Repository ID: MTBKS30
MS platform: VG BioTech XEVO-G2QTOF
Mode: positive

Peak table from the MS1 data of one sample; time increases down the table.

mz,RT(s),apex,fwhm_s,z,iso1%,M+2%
422.194,295,1.3e2,3,-,-,-
449.105,295,3.3e2,12,-,-,-
511.195,295,2.4e2,4,-,-,-
502.262,295,2.4e2,4,-,-,-
549.129,295,2.1e2,3,-,-,-
377.294,295,1.6e2,4,-,-,-
629.188,295,1.4e2,2,-,-,-
403.180,295,1.3e2,3,-,-,-
575.280,295,1.2e2,5,-,-,-
495.173,296,3.0e2,3,-,-,-
509.178,296,1.8e2,5,-,-,-
137.094,296,1.6e2,3,-,-,-
579.153,296,1.4e2,4,-,-,-
173.154,296,1.4e2,2,-,-,-
139.112,296,1.2e2,5,-,-,-
610.183,296,1.2e2,5,-,-,-
133.101,296,2.3e2,4,-,-,-
153.128,296,1.5e2,4,-,-,-
375.273,296,1.3e2,3,-,-,-
555.193,296,1.3e2,6,-,-,-
233.151,296,1.2e2,9,-,-,-
527.199,297,2.4e2,4,-,-,-
519.182,297,1.7e2,3,-,-,-
573.206,297,1.6e2,4,-,-,-
207.140,297,1.2e2,3,-,-,-
484.280,297,3.8e2,7,-,-,-
163.037,297,3.6e2,3,-,-,-
839.325,297,1.8e2,2,-,-,-
195.135,297,1.7e2,2,-,-,-
581.198,297,2.8e2,6,-,-,-
618.230,297,2.5e2,1,-,-,-
169.978,298,2.4e2,4,-,-,-
345.298,298,1.3e2,2,-,-,-
498.264,298,2.7e2,3,-,-,-
618.252,298,2.0e2,5,-,-,-
90.506,298,1.9e2,2,-,-,-
157.121,298,1.7e2,2,-,-,-
836.261,298,1.6e2,3,-,-,-
355.105,298,1.5e2,2,-,-,-
145.049,298,1.1e2,10,-,-,-
630.276,298,3.6e2,3,-,-,-
89.506,298,1.2e2,4,-,-,-
519.194,298,1.8e2,4,-,-,-
153.125,298,1.7e2,2,-,-,-
171.992,298,1.5e2,4,-,-,-
169.120,298,1.3e2,5,-,-,-
186.959,299,1.6e2,4,-,-,-
649.224,299,1.4e2,2,-,-,-
839.356,299,1.3e2,4,-,-,-
193.157,299,1.2e2,2,-,-,-
128.950,299,2.0e2,3,-,-,-
339.250,299,1.4e2,1,-,-,-
213.144,299,1.1e2,2,-,-,-
154.988,299,1.6e2,2,-,-,-
147.116,299,1.2e2,4,-,-,-
525.364,299,1.5e2,4,-,-,-
184.983,300,2.4e2,5,-,-,-
109.099,300,1.4e2,2,-,-,-
197.118,300,1.2e2,3,-,-,-
806.315,300,1.4e2,2,-,-,-
678.264,300,1.8e2,1,-,-,-
249.181,300,1.1e2,1,-,-,-
112.017,300,3.4e2,2,-,-,-
805.301,300,2.2e2,2,-,-,-
186.955,300,1.9e2,2,-,-,-
649.213,300,1.7e2,2,-,-,-
127.039,300,1.4e2,1,-,-,-
181.123,300,1.4e2,6,-,-,-
343.285,300,1.5e2,2,-,-,-
169.123,300,1.2e2,5,-,-,-
207.062,301,1.1e2,1,-,-,-
806.291,301,1.3e2,2,-,-,-
158.001,301,1.3e2,8,-,-,-
648.289,301,2.2e2,3,-,-,-
839.326,301,1.7e2,2,-,-,-
533.183,301,1.7e2,4,-,-,-
648.205,301,2.8e2,4,-,-,-
147.931,301,1.3e2,8,-,-,-
628.190,301,1.3e2,3,-,-,-
171.149,301,3.1e2,5,-,-,-
609.165,301,2.4e2,2,-,-,-
153.128,301,2.4e2,5,-,-,-
511.200,301,1.5e2,2,-,-,-
163.038,302,2.8e2,19,-,-,-
357.263,302,1.7e2,7,-,-,-
307.261,303,4.2e2,5,-,-,-
586.252,303,3.6e2,4,-,-,-
175.149,303,2.5e2,5,-,-,-
183.136,303,1.7e2,4,-,-,-
355.097,303,1.6e2,4,-,-,-
249.154,303,1.4e2,8,-,-,-
604.267,304,1.5e2,6,-,-,-
251.162,304,1.4e2,9,-,-,-
530.213,304,1.3e2,3,-,-,-
1153.349,305,2.2e2,4,-,-,-
139.112,305,1.4e2,11,-,-,-
761.127,306,2.2e2,7,-,-,-
457.209,306,1.7e2,6,-,-,-
225.147,306,1.4e2,6,-,-,-
763.139,307,1.9e2,12,-,-,-
515.226,307,1.3e2,5,-,-,-
726.364,307,1.3e2,5,-,-,-
169.979,308,1.5e2,6,-,-,-
184.984,308,1.4e2,9,-,-,-
514.232,309,1.3e2,3,-,-,-
642.187,310,2.8e2,8,-,-,-
663.120,310,2.3e2,4,1,43,-
581.204,310,2.2e2,12,-,-,-
648.213,310,1.6e2,5,-,-,-
153.125,310,1.1e2,10,-,-,-
646.252,313,3.3e2,5,-,-,-
361.095,313,3.0e2,7,-,-,-
439.274,313,3.7e2,6,-,-,-
663.106,313,2.0e2,7,1,50,-
491.351,313,1.3e2,6,-,-,-
158.965,314,3.1e2,7,-,-,-
112.018,314,2.1e2,6,-,-,-
642.201,314,1.5e2,4,-,-,-
627.166,316,2.5e2,5,-,-,-
153.128,316,1.2e2,11,-,-,-
819.277,316,2.9e2,11,-,-,-
195.137,316,2.2e2,5,-,-,-
612.177,316,1.4e2,10,-,-,-
647.127,317,1.3e2,6,-,-,-
211.134,317,1.1e2,10,-,-,-
1119.348,320,3.8e2,7,1,37,-
1218.313,320,3.1e2,5,-,-,-
749.129,320,2.7e2,8,-,-,-
467.172,320,2.4e2,6,-,-,-
747.141,320,1.8e2,8,-,-,-
225.147,320,1.6e2,8,-,-,-
613.255,320,1.5e2,5,-,-,-
1120.382,320,1.3e2,5,-,-,-
583.220,321,3.1e2,8,-,-,-
573.139,321,2.0e2,8,-,-,-
467.239,321,1.6e2,6,-,-,-
720.331,321,1.5e2,4,-,-,-
183.138,321,1.5e2,9,-,-,-
169.120,321,1.3e2,8,-,-,-
125.056,321,1.2e2,5,-,-,-
650.203,321,1.2e2,8,-,-,-
535.235,321,1.1e2,6,-,-,-
454.268,322,3.9e2,6,-,-,-
465.226,322,2.2e2,4,-,-,-
441.310,322,1.4e2,5,-,-,-
630.284,323,3.5e2,8,-,-,-
303.134,323,2.4e2,3,-,-,-
188.955,323,1.4e2,6,-,-,-
185.153,323,2.3e2,4,-,-,-
613.198,323,2.2e2,5,-,-,-
157.124,323,1.3e2,3,-,-,-
535.213,324,1.2e2,3,-,-,-
527.192,324,2.8e2,2,-,-,-
595.188,324,2.3e2,2,-,-,-
607.139,324,1.2e2,4,-,-,-
186.956,325,2.1e2,4,-,-,-
171.993,325,1.1e2,6,-,-,-
579.198,325,3.9e2,2,-,-,-
127.111,325,1.7e2,1,-,-,-
581.192,325,1.6e2,5,-,-,-
128.950,325,1.4e2,8,-,-,-
549.217,325,1.2e2,14,-,-,-
545.210,325,1.4e2,2,-,-,-
690.220,325,1.1e2,7,-,-,-
579.178,326,2.8e2,7,1,57,-
449.104,326,2.6e2,8,-,-,-
281.172,326,1.2e2,6,-,-,-
112.021,326,1.7e2,5,-,-,-
619.295,326,1.5e2,4,-,-,-
513.233,327,3.7e2,8,-,-,-
225.144,327,1.1e2,12,-,-,-
642.187,328,1.8e2,6,-,-,-
173.151,328,1.7e2,4,-,-,-
263.165,328,1.4e2,6,-,-,-
99.078,328,1.3e2,8,-,-,-
167.142,328,1.3e2,6,-,-,-
593.172,329,3.6e2,6,-,-,-
567.205,329,2.9e2,6,-,-,-
171.149,329,1.6e2,11,-,-,-
293.205,329,1.4e2,11,-,-,-
548.218,329,1.4e2,5,-,-,-
191.144,330,2.7e2,6,-,-,-
586.232,330,2.6e2,8,1,49,-
510.165,330,2.5e2,11,-,-,-
1290.313,330,2.2e2,7,-,-,-
548.198,330,2.1e2,10,-,-,-
211.170,330,1.8e2,8,-,-,-
155.109,330,1.4e2,13,-,-,-
153.124,330,1.3e2,9,-,-,-
137.096,330,1.2e2,8,-,-,-
163.039,332,3.0e2,19,-,-,-
526.275,332,2.7e2,8,-,-,-
1154.365,332,2.3e2,8,-,-,-
1071.372,332,1.9e2,7,-,-,-
621.193,333,2.9e2,9,-,-,-
259.204,333,2.3e2,6,-,-,-
223.172,333,1.6e2,11,-,-,-
209.153,333,1.4e2,12,-,-,-
729.174,333,1.4e2,11,-,-,-
481.179,333,1.3e2,8,-,-,-
